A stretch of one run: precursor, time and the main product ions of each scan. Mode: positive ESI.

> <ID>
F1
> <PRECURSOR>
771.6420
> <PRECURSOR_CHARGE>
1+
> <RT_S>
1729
# m/z	Intensity (%)
474.3799	100
473.4860	73
753.6142	51
754.7198	47
713.7976	27
244.2208	26
659.6711	25
736.6516	25
673.6310	23
227.1955	20
529.4214	18
711.9293	16
311.2831	16
386.3779	15

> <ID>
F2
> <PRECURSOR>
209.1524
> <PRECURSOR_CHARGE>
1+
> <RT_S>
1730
# m/z	Intensity (%)
191.1117	100
173.1126	56
149.0411	30
163.1575	15
167.0254	9
95.1103	9
81.0367	7
147.1229	7
192.1898	7
153.1629	5
125.1129	4
131.0520	4
139.1548	3
107.0778	3

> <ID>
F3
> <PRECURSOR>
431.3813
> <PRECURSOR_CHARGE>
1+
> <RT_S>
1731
# m/z	Intensity (%)
244.1049	100
228.1728	53
413.3045	27
173.1190	22
375.2136	18
227.1755	14
198.2462	12
163.1311	11
209.1412	11
226.1796	9
181.1680	9
193.1083	9
191.1354	7
272.3163	7

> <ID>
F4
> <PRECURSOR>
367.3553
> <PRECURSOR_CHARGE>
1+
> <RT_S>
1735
# m/z	Intensity (%)
123.1163	100
109.1006	88
111.1163	49
151.1474	46
97.1005	45
137.1320	45
95.0848	43
149.1319	30
165.1634	28
322.3084	24
191.1786	23
349.3462	21
125.1321	19
163.1468	18

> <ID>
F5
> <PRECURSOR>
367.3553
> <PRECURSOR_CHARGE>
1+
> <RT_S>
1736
# m/z	Intensity (%)
349.3300	100
331.3378	26
151.1570	17
109.0900	14
123.0987	13
165.1653	12
193.1829	11
207.2273	9
111.1186	8
125.1193	7
95.1202	7
137.1158	7
191.2155	6
179.1799	6

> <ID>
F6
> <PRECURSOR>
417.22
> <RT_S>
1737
# m/z	Intensity (%)
361.1550	100
417.2173	43
305.0926	42
263.0458	14
319.1079	14
361.2272	10
307.1082	8
363.1706	7
375.1699	5
251.0458	3

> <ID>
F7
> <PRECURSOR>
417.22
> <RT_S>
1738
# m/z	Intensity (%)
361.1396	100
399.2909	19
363.2640	12
375.1804	8
400.1905	7
305.1292	5
319.0569	5
362.1412	3

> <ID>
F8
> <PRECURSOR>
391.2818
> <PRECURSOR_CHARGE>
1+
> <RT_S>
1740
# m/z	Intensity (%)
373.3842	100
279.1396	97
149.0345	94
113.1375	35
261.0665	29
335.2892	26
167.0576	20
307.3598	16
251.2426	15
233.1243	13
265.2947	13
293.3091	11
321.2691	10
289.2757	10

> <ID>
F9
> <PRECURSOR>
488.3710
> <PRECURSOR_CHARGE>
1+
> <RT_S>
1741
# m/z	Intensity (%)
233.1529	100
251.1635	92
205.1581	54
191.1423	17
135.0800	16
209.1530	16
149.0956	15
345.2047	13
163.1476	12
215.1424	12
195.1371	11
177.0905	10
181.0853	9
187.1478	8

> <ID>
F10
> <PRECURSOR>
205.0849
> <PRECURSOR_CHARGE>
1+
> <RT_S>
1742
# m/z	Intensity (%)
148.9831	100
135.1015	19
187.1946	17
163.1846	11
95.1272	4
177.1714	3

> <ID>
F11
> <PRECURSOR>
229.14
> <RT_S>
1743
# m/z	Intensity (%)
194.1924	100
176.2098	33
211.1809	32
169.2172	13
201.2188	8
187.1308	7
193.1538	7
95.1251	5
152.1076	5
108.1130	5
123.1313	5
117.1230	4
156.1342	4
147.1828	3

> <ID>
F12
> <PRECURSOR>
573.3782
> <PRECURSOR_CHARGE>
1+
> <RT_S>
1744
# m/z	Intensity (%)
555.5320	100
564.3654	42
556.4863	28
515.4426	26
461.3902	21
517.4130	20
554.5980	19
537.5230	14
202.1605	12
513.5330	12
426.4240	9
529.5129	9
565.1119	9
541.5847	8

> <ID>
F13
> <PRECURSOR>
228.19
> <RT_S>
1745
# m/z	Intensity (%)
211.2117	100
193.1787	82
175.1784	34
210.2531	15

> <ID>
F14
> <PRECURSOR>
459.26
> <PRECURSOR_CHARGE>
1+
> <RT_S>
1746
# m/z	Intensity (%)
403.1992	100
347.1390	46
459.2596	13
402.2254	10
291.0765	7

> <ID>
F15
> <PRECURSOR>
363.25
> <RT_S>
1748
# m/z	Intensity (%)
363.2496	100
251.1245	45
138.9997	10
251.1966	6
149.0228	3
307.1081	2
123.1164	2

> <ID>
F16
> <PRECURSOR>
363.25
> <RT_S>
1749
# m/z	Intensity (%)
251.1462	100
345.3264	32
307.2190	15
247.1901	7
138.9770	5
149.1355	5
305.2812	4
123.1239	3
327.3096	3
321.2785	3

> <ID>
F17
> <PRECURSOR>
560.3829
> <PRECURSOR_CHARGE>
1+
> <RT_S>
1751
# m/z	Intensity (%)
403.2015	100
459.2640	38
140.1428	23
347.1390	20
448.4102	11
421.3992	10
515.3250	5
309.2765	5
227.1996	5
336.2854	4

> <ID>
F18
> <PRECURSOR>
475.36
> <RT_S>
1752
# m/z	Intensity (%)
419.2232	100
195.1372	74
196.1407	52
418.2202	29
363.1610	26
325.3087	20
362.1588	16
326.3121	12
109.1004	7
332.1918	5
151.1478	4
417.3702	4
149.1326	4
123.1163	4

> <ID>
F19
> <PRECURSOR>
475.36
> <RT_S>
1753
# m/z	Intensity (%)
458.3028	100
419.2215	30
457.3357	12
418.2790	8

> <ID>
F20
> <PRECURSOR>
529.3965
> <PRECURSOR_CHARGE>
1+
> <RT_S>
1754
# m/z	Intensity (%)
473.2795	100
417.2173	96
267.1130	16
361.1555	9
211.0510	8
123.1164	4
202.8070	3

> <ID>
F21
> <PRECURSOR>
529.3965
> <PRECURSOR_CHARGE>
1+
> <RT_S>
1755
# m/z	Intensity (%)
473.3054	100
511.4530	18
417.2398	5
512.3002	4

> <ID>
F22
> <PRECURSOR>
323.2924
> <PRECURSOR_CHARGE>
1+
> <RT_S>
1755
# m/z	Intensity (%)
323.2920	100
123.1164	63
109.1007	60
137.1320	54
113.0592	48
95.0849	46
151.1476	44
305.2828	35
155.1063	24
97.1005	23
137.0956	22
165.1632	21
127.0748	19
183.1373	19

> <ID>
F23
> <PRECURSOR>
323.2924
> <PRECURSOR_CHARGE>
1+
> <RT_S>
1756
# m/z	Intensity (%)
305.3002	100
277.3198	28
239.2206	21
197.1868	16
225.2000	16
211.1971	15
267.2432	13
253.2281	13
287.2931	12
249.2307	12
183.1838	11
137.1532	10
221.2073	10
169.1386	10

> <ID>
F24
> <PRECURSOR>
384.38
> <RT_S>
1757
# m/z	Intensity (%)
384.3817	100
355.3750	25
356.3783	12
366.3711	7
354.3717	2
300.3251	1
109.1007	1

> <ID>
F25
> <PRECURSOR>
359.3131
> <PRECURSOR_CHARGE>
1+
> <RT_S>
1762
# m/z	Intensity (%)
341.3244	100
191.1197	35
342.3545	15
303.2284	15
233.1986	7
275.2794	4
149.1371	4
205.1795	4
215.2565	3
289.3436	3

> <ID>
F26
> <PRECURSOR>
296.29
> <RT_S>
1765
# m/z	Intensity (%)
278.2663	100
111.1395	56
97.1148	49
198.1924	37
212.1972	32
279.2342	27
83.0957	24
265.3200	18
238.2690	16
142.1712	15
137.0592	13
95.1326	12
139.0673	12
128.1658	11

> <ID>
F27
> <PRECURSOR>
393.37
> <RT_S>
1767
# m/z	Intensity (%)
375.3475	100
376.2737	61
335.3016	17
151.1183	17
281.2927	15
109.1437	11
357.3367	10
123.0590	8
137.1103	8
337.3550	6
233.2861	6
165.1421	6
191.1457	6
193.2422	5

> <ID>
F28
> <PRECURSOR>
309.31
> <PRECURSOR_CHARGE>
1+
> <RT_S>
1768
# m/z	Intensity (%)
291.2491	100
293.2714	90
251.2673	35
109.0599	28
165.1111	28
123.0922	26
111.1276	19
225.1993	19
137.1257	15
83.1141	15
179.1200	13
125.1178	11
235.2278	11
211.2262	11

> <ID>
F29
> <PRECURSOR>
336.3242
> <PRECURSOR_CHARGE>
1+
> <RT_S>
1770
# m/z	Intensity (%)
319.3290	100
301.2883	34
318.3228	17
240.2475	6
224.2521	6
198.1680	5
226.1809	5
156.1425	4
212.2630	4
254.2035	4
266.2817	4
180.1965	4
184.1394	4
111.1109	4

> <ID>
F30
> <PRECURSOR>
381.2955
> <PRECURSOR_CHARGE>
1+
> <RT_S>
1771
# m/z	Intensity (%)
363.3586	100
325.3922	19
345.3985	19
335.3878	15
151.1766	11
137.1714	10
191.2451	7
95.1075	5
205.2204	5
279.2984	4
223.2217	4
251.3125	4
265.2328	4
307.2343	4

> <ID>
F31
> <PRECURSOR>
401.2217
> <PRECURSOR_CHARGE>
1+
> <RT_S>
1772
# m/z	Intensity (%)
345.1870	100
383.3592	35
346.1828	10
384.3321	6
312.3548	6
233.2000	5
275.2528	4
365.4095	4
191.2441	4
300.3092	3
289.1467	3

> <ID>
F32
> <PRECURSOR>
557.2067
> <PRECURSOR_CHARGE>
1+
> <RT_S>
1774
# m/z	Intensity (%)
540.1866	100
539.5850	37
538.5882	13
339.9909	13
183.1650	11
501.2791	9
499.4119	6
549.1277	5
497.4977	3

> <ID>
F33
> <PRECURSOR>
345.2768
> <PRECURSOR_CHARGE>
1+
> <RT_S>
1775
# m/z	Intensity (%)
345.2774	100
201.1267	38
173.0954	5
219.1372	3
289.0974	2
243.1736	2
149.0592	2
177.0903	1

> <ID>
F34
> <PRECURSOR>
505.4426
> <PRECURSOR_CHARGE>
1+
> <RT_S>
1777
# m/z	Intensity (%)
393.3570	100
281.1858	28
487.4637	14
488.3986	7
351.3250	4
496.9681	4

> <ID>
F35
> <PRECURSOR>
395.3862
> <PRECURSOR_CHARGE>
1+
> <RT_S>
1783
# m/z	Intensity (%)
109.1006	100
123.1164	73
151.1475	70
111.1163	63
97.1005	57
137.1320	50
95.0849	43
125.1320	27
149.1319	23
165.1631	23
191.1787	23
127.1112	17
193.1946	11
179.1790	11

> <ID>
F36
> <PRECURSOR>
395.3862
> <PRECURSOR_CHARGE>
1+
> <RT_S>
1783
# m/z	Intensity (%)
151.1674	100
377.3543	98
109.1032	87
359.3618	74
123.1439	67
165.1552	62
193.2031	61
137.1411	49
125.1035	45
95.0951	39
233.2209	37
111.1093	37
191.1728	36
97.1205	34

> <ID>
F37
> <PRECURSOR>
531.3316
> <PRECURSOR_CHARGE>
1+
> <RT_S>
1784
# m/z	Intensity (%)
419.1958	100
475.2563	37
363.1627	26
307.1116	5
213.0301	4
474.2921	4

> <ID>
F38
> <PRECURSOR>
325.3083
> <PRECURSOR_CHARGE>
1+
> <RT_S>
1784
# m/z	Intensity (%)
109.1005	100
123.1162	87
97.1006	85
111.1163	82
307.2978	77
95.0848	68
149.1319	40
137.1316	38
151.1470	35
121.1004	31
135.1160	30
125.1319	30
163.1479	29
125.0955	27

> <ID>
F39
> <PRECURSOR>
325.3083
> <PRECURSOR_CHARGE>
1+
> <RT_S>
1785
# m/z	Intensity (%)
307.3289	100
289.2855	19
241.2117	12
269.2302	12
227.2139	12
255.2634	12
213.1570	8
199.1758	8
185.1899	6
123.1478	4
267.1522	4
293.2855	4
280.1542	4
137.1097	3

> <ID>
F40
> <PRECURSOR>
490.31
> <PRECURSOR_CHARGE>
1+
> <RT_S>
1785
# m/z	Intensity (%)
378.1898	100
309.2776	37
377.1864	37
434.2516	26
234.1565	17
322.1277	14
321.1223	11
252.1671	11
233.1535	9
205.1598	7
235.1581	7
253.1677	6
490.3154	6
251.1662	5

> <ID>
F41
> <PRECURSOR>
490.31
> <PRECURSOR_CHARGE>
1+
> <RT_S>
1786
# m/z	Intensity (%)
473.3615	100
434.2485	46
472.3791	16
433.1795	10
309.3130	7
378.2050	5

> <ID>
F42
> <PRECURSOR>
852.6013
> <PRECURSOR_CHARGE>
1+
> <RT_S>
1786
# m/z	Intensity (%)
227.1998	100
199.1687	97
255.2311	20
171.1375	17

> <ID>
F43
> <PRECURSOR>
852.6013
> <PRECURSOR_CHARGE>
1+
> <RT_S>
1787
# m/z	Intensity (%)
227.1522	100
199.1427	70
835.5724	45
255.1751	27
834.7529	10
487.3384	8
667.5673	6
459.3043	4
834.1464	3
817.7715	3

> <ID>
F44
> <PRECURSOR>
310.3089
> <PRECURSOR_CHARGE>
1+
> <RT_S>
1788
# m/z	Intensity (%)
294.2897	100
276.2615	52
293.2552	45
275.2921	19
239.2641	10
255.3153	6
253.2590	6
227.2307	5
241.2868	5
199.1871	4
137.0977	4
261.3048	4
213.2204	4
279.2973	4

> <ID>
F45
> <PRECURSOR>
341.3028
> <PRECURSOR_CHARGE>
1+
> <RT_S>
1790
# m/z	Intensity (%)
285.2685	100
267.2620	66
323.3379	49
95.0796	42
109.0847	30
123.0648	30
81.0997	27
249.2572	18
137.1514	17
83.0779	15
85.1130	11
228.2180	11
151.1492	10
125.0962	8

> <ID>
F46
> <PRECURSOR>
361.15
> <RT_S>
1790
# m/z	Intensity (%)
361.1552	100
305.0927	68
263.0458	24
307.1085	7
319.1082	7
251.0460	5

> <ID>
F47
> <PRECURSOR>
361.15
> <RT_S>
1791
# m/z	Intensity (%)
305.0857	100
343.2981	14
319.1729	11
307.1085	10
263.0865	9
306.1835	4
235.0490	4
151.0615	4
277.1793	3

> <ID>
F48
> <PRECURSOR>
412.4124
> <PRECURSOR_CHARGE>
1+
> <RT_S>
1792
# m/z	Intensity (%)
395.3435	100
412.4077	45
394.4263	44
356.3074	16
357.3308	6
377.3610	5
301.0699	5
366.4493	5
367.2885	4
352.3458	4
349.3882	4
123.1649	3
267.2638	3

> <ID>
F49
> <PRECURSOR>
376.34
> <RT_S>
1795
# m/z	Intensity (%)
321.1622	100
359.3033	83
358.3155	57
250.1728	25
293.2254	22
341.1078	22
320.3311	16
302.2673	12
99.1386	12
236.2079	12
157.1485	7
151.1688	7
209.1474	6
303.2225	6

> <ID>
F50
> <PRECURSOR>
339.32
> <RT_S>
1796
# m/z	Intensity (%)
321.3391	100
283.2685	16
322.3767	14
265.2206	9
111.1465	8
109.0837	8
121.1402	7
151.1879	7
135.1425	5
281.1491	5
225.1950	4
251.3149	4
279.3100	4
207.2099	4

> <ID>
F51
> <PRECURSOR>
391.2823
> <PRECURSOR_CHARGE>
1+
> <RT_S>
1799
# m/z	Intensity (%)
149.0181	100
279.1747	88
373.3230	51
113.1325	37
233.0749	36
261.0687	33
289.2435	22
85.1165	20
167.0464	18
71.0684	16
333.2990	11
307.2762	9
335.2879	8
247.0785	7

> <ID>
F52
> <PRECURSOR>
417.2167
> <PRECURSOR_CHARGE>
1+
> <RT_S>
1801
# m/z	Intensity (%)
361.1892	100
399.3849	34
363.1977	13
375.1890	9
400.4043	9
319.1281	8
132.1225	7
286.3312	7
305.2509	5
362.1049	3
277.2751	3
371.3920	3

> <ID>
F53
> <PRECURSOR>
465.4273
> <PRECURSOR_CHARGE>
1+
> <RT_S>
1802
# m/z	Intensity (%)
447.4181	100
109.1006	54
123.1163	38
151.1475	36
95.0849	23
111.1162	21
137.1320	21
97.1005	18
429.4061	17
163.1474	16
140.1429	16
191.1785	13
165.1630	13
111.0798	12

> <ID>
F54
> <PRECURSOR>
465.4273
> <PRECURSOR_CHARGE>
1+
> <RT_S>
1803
# m/z	Intensity (%)
447.4502	100
465.4219	13
429.4451	12
151.1195	5
419.4766	4

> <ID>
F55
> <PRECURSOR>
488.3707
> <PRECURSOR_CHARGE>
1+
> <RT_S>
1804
# m/z	Intensity (%)
233.1527	100
251.1633	89
205.1581	52
209.1530	25
149.0956	17
135.0798	16
345.2042	16
191.1424	15
163.1475	13
195.1374	13
215.1423	12
187.1477	10
165.1633	10
177.0904	10

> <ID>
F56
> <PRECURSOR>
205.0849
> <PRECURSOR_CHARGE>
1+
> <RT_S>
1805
# m/z	Intensity (%)
149.0769	100
187.1833	15
177.1804	7
163.1717	6
145.0964	3

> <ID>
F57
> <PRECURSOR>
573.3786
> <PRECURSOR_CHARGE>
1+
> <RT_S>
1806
# m/z	Intensity (%)
555.4147	100
286.3198	20
287.3244	14
517.3547	11
515.4038	11
461.4510	11
554.6019	10
556.4596	7
537.3326	6
527.5747	4
558.8393	4
513.3593	3
203.2206	3
419.3316	3

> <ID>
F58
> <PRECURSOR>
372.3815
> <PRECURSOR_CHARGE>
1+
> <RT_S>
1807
# m/z	Intensity (%)
372.3826	100
296.3303	32
300.3251	13
102.0909	4
354.3718	3
336.3605	1
282.3148	1

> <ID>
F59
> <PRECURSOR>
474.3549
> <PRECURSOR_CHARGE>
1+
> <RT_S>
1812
# m/z	Intensity (%)
458.3300	100
457.5550	14
419.2302	10

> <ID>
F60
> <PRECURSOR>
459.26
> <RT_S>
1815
# m/z	Intensity (%)
403.1977	100
347.1391	74
403.2379	39
291.0768	19
402.2256	16
459.2603	10
197.0355	4
346.1635	3

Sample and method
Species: Homo sapiens
Instrument: LTQ Orbitrap Velos
Treatment: mock infection
Method: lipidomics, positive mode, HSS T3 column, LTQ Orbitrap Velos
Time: 24 h
Material: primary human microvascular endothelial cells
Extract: MPLEx chloroform phase (lipids)
Title: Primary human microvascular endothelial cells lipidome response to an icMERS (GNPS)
